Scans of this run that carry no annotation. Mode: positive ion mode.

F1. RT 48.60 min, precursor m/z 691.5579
#mz	Intensity
183.9948	1.00
185.0685	0.34
186.0791	0.14
527.4078	0.03
545.5669	0.03
572.4220	0.05
617.5305	0.08
631.4300	0.04
649.5908	0.07
672.8434	0.04
673.7074	0.11
674.7724	0.02

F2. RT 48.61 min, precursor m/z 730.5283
#mz	Intensity
184.0195	1.00
334.1688	0.03
363.0891	0.02
512.3902	0.05
513.4179	0.02
578.2818	0.02
621.3669	0.02
670.4536	0.03
671.6455	0.15
687.3141	0.04
688.5355	0.04
711.7633	0.03

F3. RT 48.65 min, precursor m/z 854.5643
#mz	Intensity
184.0927	0.29
255.2913	0.23
589.5207	0.13
611.3414	0.13
671.6177	0.09
704.8597	0.09
767.5237	1.00
769.5704	0.18
795.6763	0.37
796.5720	0.12
818.9979	0.08
836.7318	0.24
837.7379	0.26
854.5624	0.72

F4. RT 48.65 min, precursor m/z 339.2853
#mz	Intensity
93.0687	0.07
95.0843	0.25
97.0999	0.19
107.0841	0.08
109.0997	0.17
111.1153	0.08
121.0995	0.22
123.1150	0.06
135.1149	0.20
149.1302	0.10
163.1457	0.05
247.2386	0.06
265.2488	0.06
339.2845	1.00

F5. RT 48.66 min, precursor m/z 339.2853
#mz	Intensity
109.0819	0.14
121.0724	0.19
125.1441	0.07
135.0610	0.27
137.0695	0.07
149.1366	0.15
151.1427	0.12
153.1060	0.07
163.1127	0.17
177.2269	0.12
191.1861	0.07
247.2493	0.57
265.2256	1.00
321.3226	0.17

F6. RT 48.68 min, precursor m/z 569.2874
#mz	Intensity
345.0396	0.23
401.1010	0.79
457.1626	1.00

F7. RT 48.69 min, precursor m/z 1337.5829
#mz	Intensity
499.4036	0.09
548.1174	0.11
611.6307	0.12
699.4930	0.12
700.3298	0.28
701.3571	1.00
739.0974	0.11
924.6561	0.11
1012.6133	0.09
1053.0559	0.25
1165.7397	0.09
1233.7736	0.10
1253.2793	0.18
1319.9177	0.12

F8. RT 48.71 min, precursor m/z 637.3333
#mz	Intensity
243.0149	0.01
255.0747	0.02
281.1265	0.05
293.1258	0.01
297.1210	0.01
311.1366	0.10
337.1882	0.05
353.1830	0.02
367.1985	0.15
375.1071	0.05
385.2090	0.04
417.1531	0.01
431.1689	0.33
637.3325	1.00

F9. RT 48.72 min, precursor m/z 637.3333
#mz	Intensity
281.1238	0.03
311.1176	0.04
319.0881	0.02
337.2015	0.04
353.2027	0.06
367.2262	0.12
375.1130	0.41
385.3266	0.04
417.2059	0.04
431.2178	1.00
581.3088	0.04

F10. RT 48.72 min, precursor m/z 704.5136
#mz	Intensity
183.9997	1.00
185.0354	0.15
468.4749	0.02
686.6553	0.03
687.5472	0.02

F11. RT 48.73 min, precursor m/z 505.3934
#mz	Intensity
121.0461	0.15
239.1289	0.07
283.1037	0.13
330.2390	0.09
357.4063	0.09
373.8958	0.11
417.0819	0.07
431.2793	0.07
449.3326	0.11
463.5040	0.08
471.3622	0.07
487.4494	1.00
488.3394	0.70
496.8181	0.46

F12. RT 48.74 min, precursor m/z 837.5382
#mz	Intensity
184.0976	0.45
481.1743	0.15
575.3469	0.10
634.8640	0.12
651.6169	0.23
652.5898	0.71
653.4367	0.12
752.6340	0.79
759.7253	0.10
763.8005	0.12
777.7783	0.14
778.6427	0.60
779.4698	0.14
819.6716	1.00

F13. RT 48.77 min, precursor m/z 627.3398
#mz	Intensity
91.0532	0.32
93.0687	0.38
95.0844	1.00
107.0844	0.28
109.0997	0.50
111.1153	0.21
119.0840	0.37
121.0995	0.61
123.1153	0.27
131.0834	0.25
133.0991	0.30
135.1148	0.42
149.1301	0.19
339.2837	0.42

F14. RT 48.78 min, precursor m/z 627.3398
#mz	Intensity
159.0695	0.12
163.1339	0.05
173.1195	0.07
203.1709	0.08
205.1595	0.05
265.1999	0.08
297.3017	0.08
299.1825	0.06
315.2640	0.05
339.2553	1.00
345.3447	0.17
371.2628	0.14
535.6965	0.05
609.5342	0.06

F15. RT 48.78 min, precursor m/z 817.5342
#mz	Intensity
163.1093	0.04
184.0705	1.00
185.0738	0.15
193.8517	0.02
219.1710	0.45
341.6758	0.02
363.0115	0.02
404.1609	0.02
457.1439	0.02
632.3192	0.02

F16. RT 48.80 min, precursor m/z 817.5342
#mz	Intensity
184.0334	1.00
380.2665	0.41
520.5389	0.51
526.4191	0.94
625.4918	0.67
632.5547	0.62
634.4413	0.46
687.6710	0.51
688.2849	0.37
744.2318	0.68
758.8053	0.74
761.2769	0.55
785.4789	0.47
799.7469	0.51

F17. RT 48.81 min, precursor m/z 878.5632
#mz	Intensity
184.0800	0.19
301.0266	0.19
506.5905	0.15
515.5018	0.21
669.8729	0.12
672.9641	0.26
791.5930	0.17
800.6920	0.17
806.4257	0.13
818.5236	0.14
819.7936	1.00
842.6556	0.13
860.6528	0.50
878.5582	0.97

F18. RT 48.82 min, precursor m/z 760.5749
#mz	Intensity
183.9748	0.83
575.4921	1.00
576.1846	0.04
619.5456	0.12
699.6360	0.11
701.5289	0.02
702.2896	0.10
742.5898	0.13
743.5830	0.02

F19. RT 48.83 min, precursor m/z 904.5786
#mz	Intensity
135.1120	0.09
184.0704	1.00
286.9859	0.60
294.0042	0.09
307.0858	0.11
321.7677	0.12
323.7069	0.10
395.8694	0.09
463.2178	0.11
498.4835	0.10
499.8115	0.09
750.0350	0.11
890.8837	0.10
900.6456	0.10

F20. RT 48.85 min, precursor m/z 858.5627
#mz	Intensity
184.1318	1.00
185.0769	0.12
208.0687	0.12
258.0695	0.09
283.0102	0.11
503.2806	0.07
574.5540	0.07
673.6936	0.39
799.6115	0.52
802.5604	0.12
821.2086	0.07
840.6104	0.29
841.6851	0.39
858.5669	0.52

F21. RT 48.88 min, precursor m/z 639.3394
#mz	Intensity
282.1297	0.02
311.1364	0.03
312.1395	0.04
313.1419	0.03
338.1912	0.02
367.1982	0.04
368.2017	0.07
369.2046	0.05
375.1065	0.02
376.1102	0.02
431.1692	0.08
432.1720	0.18
433.1749	0.17
639.3391	1.00

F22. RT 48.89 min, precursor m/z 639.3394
#mz	Intensity
312.1791	0.09
353.3062	0.29
367.4015	0.08
368.2812	0.09
369.2546	0.10
375.1566	0.22
376.0946	0.42
377.2202	0.36
386.2265	0.06
431.1486	0.37
432.1932	0.92
433.2444	1.00
434.1844	0.09
583.3405	0.25

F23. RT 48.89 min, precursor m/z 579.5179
#mz	Intensity
95.0843	0.90
96.0876	0.30
97.1000	0.37
109.0998	0.64
110.1031	0.21
111.1154	0.18
121.0995	0.24
123.1152	0.29
135.1149	0.24
239.2332	0.16
240.2365	0.15
265.2489	0.21
266.2523	0.22
579.5169	1.00

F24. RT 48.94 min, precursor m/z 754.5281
#mz	Intensity
184.1201	0.81
222.0293	0.05
472.1217	0.07
500.2949	0.11
526.1862	0.05
567.5612	0.05
588.3805	0.05
634.7279	0.08
693.4576	0.06
694.5718	1.00
695.5828	0.32
698.5787	0.07
717.5979	0.05
736.5601	0.10

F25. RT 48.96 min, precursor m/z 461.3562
#mz	Intensity
85.1009	0.19
97.0901	0.02
99.0950	0.22
141.0812	0.69
149.1465	0.04
155.0333	0.39
289.1900	1.00
303.1884	0.77
307.2203	0.35
321.1686	0.36
443.4772	0.03

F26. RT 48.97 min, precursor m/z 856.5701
#mz	Intensity
183.9790	1.00
420.4428	0.04
582.5148	0.05
671.6171	0.14
702.6707	0.05
769.7526	0.10
793.5491	0.07
797.6115	0.11
798.6133	0.04
800.5735	0.19
821.4583	0.06
822.3782	0.07
838.6750	0.24
839.4579	0.05

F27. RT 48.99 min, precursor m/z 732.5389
#mz	Intensity
184.0201	1.00
185.0300	0.25
186.0748	0.08
311.6779	0.06
325.3378	0.06
326.2012	0.10
351.2621	0.05
463.5335	0.05
534.3567	0.08
609.5392	0.15
610.5226	0.31
699.4720	0.08
715.7896	0.09
723.5914	0.06

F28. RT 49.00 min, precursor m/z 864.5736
#mz	Intensity
258.1092	0.38
495.3115	0.22
496.3015	0.31
607.8036	0.25
702.3129	0.27
743.8947	0.22
759.6575	0.28
763.8481	0.26
797.8615	0.22
804.7145	0.37
806.1880	0.27
828.7012	0.40
846.7024	1.00
847.7549	0.29

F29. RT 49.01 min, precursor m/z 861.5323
#mz	Intensity
95.0844	0.06
97.1001	0.03
109.0998	0.04
120.9648	0.03
184.0707	0.13
203.0497	0.06
264.2649	0.05
265.0046	0.07
265.2668	0.03
283.0151	1.00
284.0186	0.32
285.0195	0.21
578.5129	0.03
579.5170	0.13

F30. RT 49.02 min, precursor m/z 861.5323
#mz	Intensity
282.9419	1.00
284.0499	0.23
285.0460	0.30
519.6050	0.04
537.5923	0.10
577.6705	0.16
578.6284	0.10
579.5690	0.28
599.6012	0.08
600.5667	0.10
601.5223	0.42
619.4352	0.08
699.5640	0.04
805.5410	0.03

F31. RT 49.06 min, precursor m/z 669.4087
#mz	Intensity
218.7728	0.22
283.2962	0.19
373.0441	0.15
541.8206	0.18
589.7309	0.12
593.5044	0.20
611.4375	1.00
613.3698	0.83
614.0262	0.24
634.3872	0.13
635.5522	0.12
650.6971	0.29
651.3902	0.84
652.0130	0.20

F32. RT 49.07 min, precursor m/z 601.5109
#mz	Intensity
91.0530	0.10
93.0687	0.31
95.0843	0.51
97.1000	0.14
107.0842	0.23
109.0998	0.34
121.0995	0.28
123.1153	0.22
135.1151	0.18
205.1921	0.15
239.2336	0.10
313.2692	1.00
341.3008	0.14
601.5101	0.53

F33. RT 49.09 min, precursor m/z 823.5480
#mz	Intensity
120.9644	0.29
184.0704	1.00
185.0739	0.15
195.0007	0.05
222.0104	0.11
264.8889	0.03
339.2841	0.32
342.6966	0.03
361.2673	0.04
365.2994	0.38
387.2783	0.07
459.2410	0.25
478.5439	0.03
485.2559	0.25

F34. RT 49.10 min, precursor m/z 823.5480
#mz	Intensity
184.0571	0.13
305.9442	0.06
459.3332	0.69
461.3148	0.10
483.2253	0.06
485.2423	1.00
486.0433	0.12
604.2811	0.08
605.2628	0.12
619.6007	0.06
691.5563	0.06
725.7063	0.07
767.6179	0.13
805.5127	0.33

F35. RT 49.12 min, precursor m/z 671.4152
#mz	Intensity
184.1991	0.64
363.3140	0.75
454.3498	0.44
490.3661	0.44
501.6018	0.73
573.6193	0.49
612.4453	0.93
614.3600	0.80
615.4559	1.00
629.4860	0.61
639.5518	0.48
653.3055	0.63
654.5782	0.93
656.0283	0.81

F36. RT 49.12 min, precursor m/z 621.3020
#mz	Intensity
159.0782	0.04
213.1605	0.04
215.1400	0.10
223.0486	0.11
243.1711	0.03
271.2019	0.20
279.1105	0.16
335.1726	0.13
377.0871	0.04
433.1480	0.25
453.1167	0.12
509.1774	0.23
565.2402	0.03
621.3010	1.00

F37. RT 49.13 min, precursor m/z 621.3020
#mz	Intensity
215.1051	0.03
223.1455	0.04
241.1994	0.05
271.2538	0.13
279.1352	0.12
321.0513	0.03
335.1762	0.12
377.0986	0.04
433.2107	0.31
434.2432	0.08
509.2762	0.38
565.2184	1.00
603.5220	0.06
613.5883	0.05

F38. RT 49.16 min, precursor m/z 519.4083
#mz	Intensity
207.1418	0.16
262.2904	0.22
263.3325	1.00
266.0758	0.17
280.1035	0.29
311.2532	0.39
337.2528	0.18
393.2074	0.31
452.2548	0.19
459.3674	0.29
460.2783	0.20
461.2941	0.18
489.5175	0.22
504.2162	0.23

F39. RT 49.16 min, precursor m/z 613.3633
#mz	Intensity
444.1742	0.08
445.1772	0.10
499.2328	0.05
500.2358	0.47
501.2389	1.00
556.2977	0.05
557.3004	0.24
613.3630	0.02

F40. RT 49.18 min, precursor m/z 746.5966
#mz	Intensity
184.0872	1.00
185.0143	0.21
343.3098	0.07
362.4367	0.09
417.1258	0.06
454.4094	0.06
490.3000	0.09
506.5871	0.04
518.7523	0.10
606.2673	0.06
728.6213	0.06
729.6841	0.13
741.3177	0.09
746.5872	0.49

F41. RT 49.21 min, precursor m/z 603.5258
#mz	Intensity
93.0687	0.08
95.0843	0.53
97.1000	0.28
107.0841	0.10
109.0998	0.40
111.1154	0.14
121.0995	0.28
123.1152	0.17
135.1149	0.28
149.1303	0.17
163.1459	0.10
247.2385	0.14
265.2488	0.40
603.5255	1.00

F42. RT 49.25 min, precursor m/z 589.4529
#mz	Intensity
161.0943	0.02
265.1555	0.04
307.3604	0.03
308.3648	0.02
313.3103	1.00
327.3580	0.34
367.3843	0.06
466.6945	0.02
533.5137	0.03
570.5602	0.05
571.6406	0.08
589.4465	0.17

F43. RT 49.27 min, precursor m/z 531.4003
#mz	Intensity
264.2598	0.07
273.2350	0.29
291.3015	0.12
345.2637	1.00
405.4730	0.05
443.3448	0.13
477.7959	0.12
490.4469	0.06
513.4627	0.66
514.4479	0.18

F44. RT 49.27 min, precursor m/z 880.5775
#mz	Intensity
184.0705	1.00
262.0828	0.03
286.9862	0.58
304.9958	0.06
354.1993	0.03
357.6674	0.03
389.2758	0.03
797.4555	0.03

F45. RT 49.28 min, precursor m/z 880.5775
#mz	Intensity
183.9964	0.11
286.8975	1.00
521.3293	0.06
577.6445	0.07
614.2701	0.04
625.4787	0.08
719.4578	0.05
805.3556	0.09
820.5393	0.09
821.6418	0.44
822.6345	0.10
854.1246	0.04
863.6075	0.06
872.4519	0.07

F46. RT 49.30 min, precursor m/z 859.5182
#mz	Intensity
95.0844	0.05
97.1000	0.02
109.0998	0.03
121.0995	0.03
123.1153	0.02
184.0706	0.12
203.0495	0.06
252.2653	0.03
264.2647	0.12
265.0045	0.07
283.0149	1.00
284.0183	0.16
577.5108	0.02
578.5142	0.12

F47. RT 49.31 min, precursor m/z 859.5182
#mz	Intensity
265.1389	0.02
282.9366	1.00
283.9439	0.17
518.5776	0.10
520.5247	0.02
536.5303	0.14
577.5237	0.09
578.5521	0.37
599.5382	0.08
600.5195	0.33
604.4741	0.02
618.5676	0.07
698.7241	0.03

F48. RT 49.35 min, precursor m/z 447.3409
#mz	Intensity
85.0585	0.08
99.1385	0.06
140.1818	0.04
141.1253	0.64
148.9815	0.11
268.2922	0.03
289.2004	1.00
307.1417	0.18
317.2570	0.03
360.2598	0.02

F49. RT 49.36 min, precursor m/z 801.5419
#mz	Intensity
184.0347	1.00
219.1737	0.79
460.1707	0.09
489.2150	0.12
565.4791	0.12
583.7212	0.12
593.5394	0.12
703.6003	0.14
739.6832	0.09
742.3333	0.21
755.5665	0.09
757.6127	0.10
783.6080	0.55
784.5023	0.26

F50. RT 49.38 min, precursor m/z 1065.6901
#mz	Intensity
371.2154	0.08
470.8611	0.08
489.0412	0.27
547.4475	0.09
577.7053	0.08
591.2683	0.12
639.3284	0.13
681.3018	0.06
755.3060	0.05
873.5626	0.05
903.4899	1.00
904.6866	0.11
1047.8688	0.05
1058.6691	0.06

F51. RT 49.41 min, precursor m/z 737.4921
#mz	Intensity
184.0391	0.55
345.1241	0.58
449.2351	0.35
482.4505	0.73
550.5252	0.31
557.7900	0.60
559.9723	0.35
596.4281	0.32
679.1187	0.87
680.5081	1.00
693.5195	0.34
695.3583	0.61
719.8291	0.55
720.9235	0.34

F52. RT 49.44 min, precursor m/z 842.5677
#mz	Intensity
184.0448	0.42
507.4794	0.28
561.5740	0.53
577.6190	0.30
657.6577	0.53
675.7535	0.37
756.7417	0.45
765.5449	0.29
782.5011	0.33
783.4833	0.37
786.5820	0.86
798.4200	0.51
800.7277	1.00
824.4857	0.79

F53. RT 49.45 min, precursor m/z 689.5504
#mz	Intensity
184.0414	1.00
425.1679	0.16
549.5637	0.21
563.4100	0.30
615.7752	0.16
632.5607	0.39
633.8823	0.53
636.6754	0.17
643.3327	0.69
648.6356	0.23
670.6625	0.25
671.7245	0.28

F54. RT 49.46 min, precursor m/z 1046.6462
#mz	Intensity
884.7222	1.00
885.7124	0.11

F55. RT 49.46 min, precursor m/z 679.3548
#mz	Intensity
184.1366	0.03
449.2982	0.02
567.3940	0.11
607.5695	0.05
623.4490	1.00

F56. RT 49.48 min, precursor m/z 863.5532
#mz	Intensity
184.0248	0.15
506.5475	0.16
518.6187	0.29
519.5864	0.51
520.5352	0.55
521.4338	0.78
536.3979	0.18
539.6169	1.00
581.5242	0.22
583.3574	0.19
603.4048	0.50
664.5587	0.19
804.7676	0.19
845.3380	0.76

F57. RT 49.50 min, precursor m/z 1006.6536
#mz	Intensity
97.0273	0.02
145.0477	0.02
252.2654	0.12
256.2603	0.03
264.2651	1.00
265.2688	0.03
282.2754	0.14
490.4914	0.03
502.4913	0.06
504.5070	0.07
520.5016	0.12

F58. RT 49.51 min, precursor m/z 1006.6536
#mz	Intensity
264.2211	0.52
282.2430	0.03
490.5381	0.04
502.4939	0.63
503.3857	0.03
504.5026	0.10
520.5164	1.00
682.5612	0.19
844.6262	0.46

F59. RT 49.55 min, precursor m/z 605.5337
#mz	Intensity
95.0844	0.78
96.0877	0.30
97.1000	0.39
109.0998	0.48
111.1153	0.19
121.0995	0.42
122.1029	0.19
123.1152	0.18
135.1149	0.38
136.1183	0.21
149.1303	0.18
265.2490	0.24
266.2523	0.26
605.5328	1.00

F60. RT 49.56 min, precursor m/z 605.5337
#mz	Intensity
135.1539	0.13
137.1266	0.10
165.0637	0.09
251.2974	0.12
265.3278	0.95
266.3111	1.00
267.2607	0.50
321.2829	0.16
322.3554	0.26
323.3683	0.24
341.3300	0.08
530.5449	0.17
531.6500	0.33
587.6528	0.17

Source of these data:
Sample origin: Homo sapiens
Instrument: LTQ Orbitrap Velos
Study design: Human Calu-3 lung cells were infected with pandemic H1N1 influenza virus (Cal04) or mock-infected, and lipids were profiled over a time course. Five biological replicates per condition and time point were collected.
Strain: Calu-3
Time: 0 h
Material: cultured lung cells, lipid extract
Treatment: pandemic H1N1 influenza virus (Cal04)
Method: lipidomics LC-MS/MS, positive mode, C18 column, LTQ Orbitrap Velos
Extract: MPLEx chloroform/methanol, organic phase (lipids)
Title: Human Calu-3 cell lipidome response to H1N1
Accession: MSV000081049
